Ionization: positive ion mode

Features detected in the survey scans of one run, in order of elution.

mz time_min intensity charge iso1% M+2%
431.319 17.39 5.9e1 - - -
442.417 17.39 4.9e1 - - -
539.510 17.40 1.3e2 - - -
544.460 17.40 1.3e2 - - -
698.592 17.40 1.3e2 - - -
567.541 17.40 1.2e2 - - -
366.312 17.40 1.2e2 - - -
543.434 17.40 1.2e2 - - -
463.380 17.40 1.2e2 - - -
455.385 17.40 1.1e2 - - -
408.344 17.40 9.7e1 - - -
659.509 17.40 9.3e1 - - -
498.482 17.40 8.1e1 - - -
833.207 17.40 6.8e1 1 78 -
420.328 17.40 6.8e1 - - -
182.187 17.40 5.2e1 - - -
639.635 17.40 5.1e1 - - -
493.422 17.41 1.2e2 - - -
569.561 17.41 6.8e1 - - -
830.630 17.41 6.3e1 - - -
745.550 17.41 5.0e1 - - -
229.138 17.41 3.7e1 - - -
495.440 17.42 1.1e2 - - -
821.560 17.42 1.1e2 - - -
467.410 17.42 1.0e2 - - -
448.371 17.42 8.9e1 - - -
555.438 17.42 8.5e1 - - -
669.552 17.42 8.2e1 - - -
721.542 17.42 7.7e1 - - -
399.303 17.42 7.2e1 - - -
822.580 17.42 6.1e1 - - -
427.389 17.42 5.1e1 - - -
336.288 17.42 4.7e1 - - -
451.382 17.43 1.3e2 - - -
773.583 17.43 1.3e2 - - -
421.338 17.43 8.3e1 - - -
644.475 17.43 7.8e1 - - -
691.656 17.43 5.2e1 - - -
723.586 17.43 4.2e1 - - -
626.532 17.44 1.3e2 - - -
575.504 17.44 1.1e2 - - -
777.540 17.44 1.1e2 - - -
463.384 17.44 1.1e2 - - -
380.319 17.44 9.8e1 - - -
423.345 17.44 8.8e1 - - -
639.519 17.44 7.5e1 - - -
472.366 17.44 5.6e1 - - -
719.519 17.44 5.6e1 - - -
430.318 17.44 4.7e1 - - -
478.419 17.45 1.3e2 - - -
777.532 17.45 1.2e2 1 72 -
678.651 17.45 1.0e2 - - -
688.639 17.45 1.0e2 - - -
733.530 17.45 9.9e1 - - -
569.463 17.45 9.4e1 - - -
484.478 17.45 8.0e1 - - -
708.628 17.45 7.3e1 - - -
782.644 17.45 4.7e1 - - -
513.507 17.45 4.3e1 - - -
438.378 17.45 1.4e2 - - -
579.542 17.45 1.3e2 - - -
557.444 17.45 1.2e2 - - -
672.607 17.45 1.1e2 - - -
545.459 17.45 1.1e2 - - -
704.669 17.45 9.2e1 - - -
437.367 17.45 9.0e1 - - -
433.337 17.45 7.6e1 - - -
786.610 17.45 6.9e1 - - -
665.646 17.45 6.4e1 - - -
470.456 17.45 5.9e1 - - -
716.671 17.45 5.9e1 - - -
352.294 17.45 4.7e1 - - -
667.666 17.45 4.0e1 - - -
567.532 17.46 1.2e2 - - -
643.544 17.46 1.2e2 - - -
616.451 17.46 1.2e2 - - -
658.603 17.46 1.1e2 - - -
749.518 17.46 7.6e1 - - -
763.510 17.46 7.1e1 - - -
703.652 17.46 4.9e1 - - -
382.334 17.46 4.2e1 - - -
672.507 17.47 9.9e1 - - -
617.555 17.47 9.6e1 - - -
703.521 17.47 8.6e1 - - -
501.389 17.47 7.4e1 - - -
692.680 17.47 6.9e1 - - -
215.123 17.47 5.7e1 - - -
705.485 17.47 5.6e1 - - -
611.159 17.47 3.4e1 - - -
554.546 17.48 1.3e2 - - -
595.572 17.48 1.3e2 - - -
689.505 17.48 1.2e2 - - -
499.381 17.48 9.2e1 - - -
498.488 17.48 8.5e1 - - -
422.351 17.48 7.4e1 - - -
692.558 17.48 6.6e1 - - -
734.535 17.48 6.6e1 - - -
702.662 17.48 6.4e1 - - -
751.508 17.48 5.6e1 - - -
750.494 17.48 5.5e1 - - -
195.120 17.48 3.5e1 - - -
669.561 17.49 8.4e1 - - -
447.341 17.49 8.1e1 - - -
832.210 17.49 7.9e1 - - -
313.232 17.49 6.9e1 - - -
568.443 17.49 6.6e1 - - -
677.644 17.49 6.5e1 - - -
412.372 17.49 5.7e1 - - -
433.342 17.49 5.6e1 - - -
542.544 17.49 4.7e1 - - -
654.548 17.50 1.2e2 - - -
611.499 17.50 1.1e2 - - -
647.594 17.50 1.0e2 - - -
661.610 17.50 9.7e1 - - -
570.581 17.50 5.6e1 - - -
670.576 17.50 1.4e2 - - -
581.554 17.50 1.4e2 - - -
525.488 17.50 1.3e2 - - -
598.499 17.50 1.2e2 - - -
481.425 17.50 1.2e2 - - -
502.415 17.50 8.7e1 - - -
409.339 17.50 8.5e1 - - -
834.209 17.50 7.0e1 - - -
431.321 17.50 7.0e1 - - -
695.576 17.50 5.9e1 - - -
455.426 17.50 4.7e1 - - -
703.545 17.51 1.2e2 - - -
488.388 17.51 8.0e1 - - -
417.306 17.51 7.8e1 - - -
713.596 17.51 6.9e1 - - -
367.306 17.51 4.6e1 - - -
746.714 17.51 3.5e1 - - -
635.592 17.52 1.2e2 - - -
539.517 17.52 1.1e2 - - -
459.335 17.52 1.1e2 - - -
633.591 17.52 1.0e2 - - -
527.408 17.52 9.8e1 - - -
489.319 17.52 8.3e1 - - -
555.430 17.52 7.3e1 - - -
716.537 17.52 6.7e1 - - -
768.646 17.52 6.6e1 - - -
539.400 17.52 5.4e1 - - -
479.414 17.53 1.3e2 - - -
503.409 17.53 1.2e2 - - -
530.437 17.53 1.2e2 - - -
652.650 17.53 8.4e1 1 59 -
744.569 17.53 8.4e1 - - -
448.374 17.53 8.3e1 - - -
610.164 17.53 6.6e1 - - -
381.310 17.53 5.8e1 - - -
384.339 17.53 3.9e1 - - -
799.620 17.53 3.7e1 - - -
523.477 17.54 1.4e2 - - -
585.478 17.54 1.3e2 - - -
455.381 17.54 1.1e2 - - -
583.584 17.54 6.1e1 - - -
553.521 17.55 1.3e2 - - -
712.601 17.55 1.1e2 - - -
637.611 17.55 1.1e2 - - -
599.497 17.55 1.1e2 - - -
687.613 17.55 8.2e1 - - -
423.350 17.55 7.5e1 - - -
722.594 17.55 7.4e1 - - -
426.383 17.55 7.2e1 - - -
417.299 17.55 7.2e1 - - -
525.396 17.55 4.9e1 - - -
800.617 17.55 4.8e1 - - -
215.120 17.55 4.3e1 - - -
513.400 17.56 1.4e2 - - -
635.583 17.56 1.3e2 - - -
589.517 17.56 1.3e2 - - -
517.418 17.56 1.3e2 - - -
671.546 17.56 1.1e2 - - -
516.430 17.56 1.0e2 - - -
447.349 17.56 1.0e2 - - -
568.455 17.56 8.3e1 - - -
611.606 17.56 7.8e1 - - -
470.451 17.56 6.8e1 - - -
569.555 17.56 6.7e1 - - -
497.379 17.56 5.9e1 - - -
338.330 17.56 5.7e1 - - -
291.245 17.56 4.8e1 - - -
514.516 17.56 3.4e1 - - -
544.452 17.56 1.2e2 - - -
658.483 17.56 1.1e2 - - -
631.563 17.56 9.9e1 - - -
627.518 17.56 9.7e1 - - -
514.412 17.56 9.1e1 - - -
732.546 17.56 6.4e1 - - -
625.614 17.56 5.9e1 - - -
788.597 17.56 5.6e1 - - -
768.656 17.56 5.3e1 - - -
782.664 17.56 4.9e1 - - -
633.573 17.57 1.2e2 - - -
511.478 17.57 9.4e1 - - -
477.404 17.57 9.1e1 - - -
425.360 17.57 9.0e1 - - -
569.452 17.57 8.8e1 - - -
422.355 17.57 8.8e1 - - -
754.639 17.57 6.6e1 - - -
541.421 17.57 6.6e1 - - -
523.835 17.57 5.1e1 - - -
472.372 17.57 4.8e1 - - -
354.282 17.57 4.6e1 - - -
441.356 17.58 1.4e2 - - -
709.585 17.58 7.2e1 - - -
431.325 17.58 6.9e1 - - -
383.323 17.58 5.5e1 - - -
694.692 17.59 5.6e1 - - -
182.190 17.59 4.7e1 - - -
483.442 17.60 7.4e1 - - -
898.723 17.60 5.5e1 - - -
745.552 17.60 5.4e1 - - -
527.514 17.60 4.9e1 - - -
273.163 17.61 1.4e2 - - -
554.433 17.61 8.4e1 - - -
726.613 17.61 7.9e1 - - -
661.475 17.61 7.7e1 - - -
611.491 17.61 7.7e1 - - -
746.700 17.61 3.7e1 - - -
489.325 17.61 1.4e2 - - -
485.376 17.61 1.1e2 - - -
415.290 17.61 1.1e2 - - -
547.365 17.61 8.1e1 - - -
446.323 17.61 7.9e1 - - -
577.371 17.61 7.3e1 - - -
457.346 17.61 6.9e1 - - -
145.987 17.61 5.5e1 - - -
359.234 17.61 5.5e1 - - -
679.667 17.61 4.7e1 - - -
621.411 17.61 4.6e1 - - -
470.357 17.61 4.3e1 - - -
416.301 17.61 3.9e1 - - -
217.102 17.62 1.2e2 - - -
533.350 17.62 1.2e2 - - -
778.205 17.62 1.1e2 1 59 -
613.501 17.62 1.1e2 - - -
371.267 17.62 9.7e1 - - -
102.090 17.62 7.7e1 - - -
704.672 17.62 7.4e1 - - -
619.416 17.62 7.1e1 - - -
420.339 17.62 6.5e1 - - -
782.160 17.62 6.3e1 - - -
783.160 17.62 6.3e1 - - -
617.437 17.62 6.0e1 - - -
703.664 17.62 4.4e1 - - -
458.356 17.62 4.1e1 - - -
663.618 17.63 9.0e1 - - -
694.641 17.63 7.8e1 - - -
229.138 17.63 5.9e1 - - -
359.223 17.63 5.5e1 - - -
626.634 17.63 4.1e1 - - -
721.546 17.64 8.5e1 - - -
449.368 17.64 7.9e1 - - -
792.216 17.64 6.1e1 - - -
605.409 17.64 4.9e1 - - -
610.172 17.64 4.3e1 - - -
473.352 17.65 1.3e2 - - -
652.620 17.65 1.3e2 - - -
491.413 17.65 1.2e2 - - -
429.305 17.65 1.1e2 1 38 -
623.603 17.65 8.9e1 - - -
549.337 17.65 7.6e1 - - -
500.395 17.65 6.2e1 - - -
589.512 17.66 1.3e2 - - -
603.526 17.66 1.2e2 - - -
313.228 17.66 1.1e2 - - -
474.372 17.66 7.8e1 - - -
729.588 17.66 7.3e1 - - -
710.600 17.66 6.7e1 - - -
611.614 17.66 5.7e1 - - -
787.611 17.66 5.4e1 - - -
438.373 17.67 1.4e2 - - -
595.563 17.67 1.1e2 - - -
545.456 17.67 1.1e2 - - -
409.342 17.67 9.9e1 - - -
415.287 17.67 9.8e1 - - -
469.359 17.67 8.5e1 - - -
707.471 17.67 8.3e1 - - -
423.350 17.67 7.6e1 - - -
666.547 17.67 6.4e1 - - -
459.331 17.67 1.3e2 - - -
658.596 17.67 1.2e2 - - -
499.387 17.67 1.1e2 - - -
663.448 17.67 8.1e1 - - -
412.370 17.67 5.6e1 - - -
432.340 17.67 4.5e1 - - -
765.493 17.67 3.8e1 - - -
609.580 17.68 1.3e2 - - -
561.488 17.68 1.3e2 - - -
598.499 17.68 1.2e2 - - -
495.445 17.68 1.1e2 - - -
658.487 17.68 1.1e2 - - -
742.619 17.68 9.2e1 - - -
542.539 17.68 5.9e1 - - -
327.244 17.68 4.1e1 - - -
195.119 17.68 3.9e1 - - -
441.410 17.68 3.5e1 - - -
519.430 17.69 1.4e2 - - -
476.398 17.69 1.2e2 - - -
671.561 17.69 9.3e1 - - -
673.614 17.69 6.3e1 - - -
716.527 17.69 6.2e1 - - -
763.506 17.69 3.8e1 - - -
419.320 17.70 1.4e2 - - -
584.472 17.70 1.3e2 - - -
569.459 17.70 8.1e1 - - -
790.565 17.70 6.5e1 - - -
665.540 17.70 6.1e1 - - -
460.366 17.70 5.9e1 - - -
367.312 17.70 5.9e1 - - -
720.695 17.70 4.9e1 - - -
354.276 17.70 4.5e1 - - -
513.494 17.70 4.4e1 - - -
418.317 17.70 4.2e1 - - -
920.694 17.70 4.1e1 - - -
664.642 17.71 1.4e2 - - -
431.320 17.71 1.0e2 - - -
582.458 17.71 7.4e1 - - -
555.550 17.71 6.7e1 - - -
420.333 17.71 6.6e1 - - -
556.552 17.71 5.5e1 - - -
537.492 17.72 1.4e2 - - -
629.515 17.72 1.3e2 - - -
702.527 17.72 1.1e2 - - -
513.399 17.72 1.1e2 - - -
613.513 17.72 1.1e2 - - -
447.343 17.72 1.1e2 - - -
701.565 17.72 1.1e2 - - -
450.387 17.72 1.1e2 - - -
706.665 17.72 8.3e1 - - -
772.592 17.72 7.2e1 - - -
754.633 17.72 7.1e1 - - -
568.449 17.72 6.8e1 - - -
456.428 17.72 6.7e1 - - -
597.600 17.72 6.7e1 - - -
716.671 17.72 5.7e1 - - -
383.322 17.72 4.8e1 - - -
359.230 17.72 4.3e1 - - -
544.460 17.72 1.3e2 - - -
530.434 17.72 1.2e2 - - -
631.566 17.72 1.1e2 - - -
643.548 17.72 9.9e1 - - -
425.362 17.72 8.7e1 - - -
426.383 17.72 6.0e1 - - -
336.289 17.72 5.2e1 - - -
686.508 17.72 4.5e1 - - -
403.290 17.72 4.0e1 - - -
504.427 17.73 1.4e2 - - -
635.589 17.73 1.3e2 - - -
490.413 17.73 1.2e2 - - -
559.459 17.73 1.1e2 - - -
407.322 17.73 1.1e2 - - -
655.536 17.73 1.1e2 - - -
685.566 17.73 1.0e2 - - -
653.541 17.73 9.8e1 - - -
696.602 17.73 9.4e1 - - -
379.292 17.73 7.8e1 - - -
584.592 17.73 7.0e1 - - -
215.122 17.73 6.9e1 - - -
500.396 17.73 6.8e1 - - -
673.502 17.73 6.2e1 - - -
527.512 17.73 6.2e1 - - -
432.334 17.73 6.0e1 - - -
969.572 17.73 4.5e1 - - -
463.384 17.74 1.3e2 - - -
676.640 17.74 1.3e2 1 51 -
559.467 17.74 1.3e2 - - -
451.379 17.74 1.1e2 - - -
688.628 17.74 1.1e2 - - -
686.619 17.74 1.0e2 - - -
488.389 17.74 9.7e1 - - -
436.373 17.74 9.3e1 - - -
398.342 17.74 5.8e1 - - -
367.307 17.74 5.7e1 - - -
514.505 17.74 5.1e1 - - -
338.332 17.74 5.0e1 - - -
536.144 17.74 4.4e1 - - -
769.653 17.74 4.2e1 - - -
834.201 17.74 3.9e1 - - -
481.429 17.75 1.3e2 - - -
649.602 17.75 1.2e2 - - -
443.321 17.75 1.2e2 1 41 -
449.366 17.75 1.1e2 - - -
678.657 17.75 1.1e2 1 46 -
423.347 17.75 1.1e2 - - -
501.395 17.75 1.1e2 - - -
516.424 17.75 1.0e2 - - -
652.636 17.75 1.0e2 - - -
682.587 17.75 1.0e2 - - -
439.387 17.75 9.8e1 - - -
435.352 17.75 9.0e1 - - -
437.372 17.75 8.7e1 - - -
417.302 17.75 7.2e1 - - -
740.631 17.75 7.2e1 - - -
354.284 17.75 6.6e1 - - -
569.564 17.75 5.7e1 - - -
541.532 17.75 5.2e1 - - -
685.186 17.75 4.7e1 - - -
358.255 17.75 4.3e1 - - -
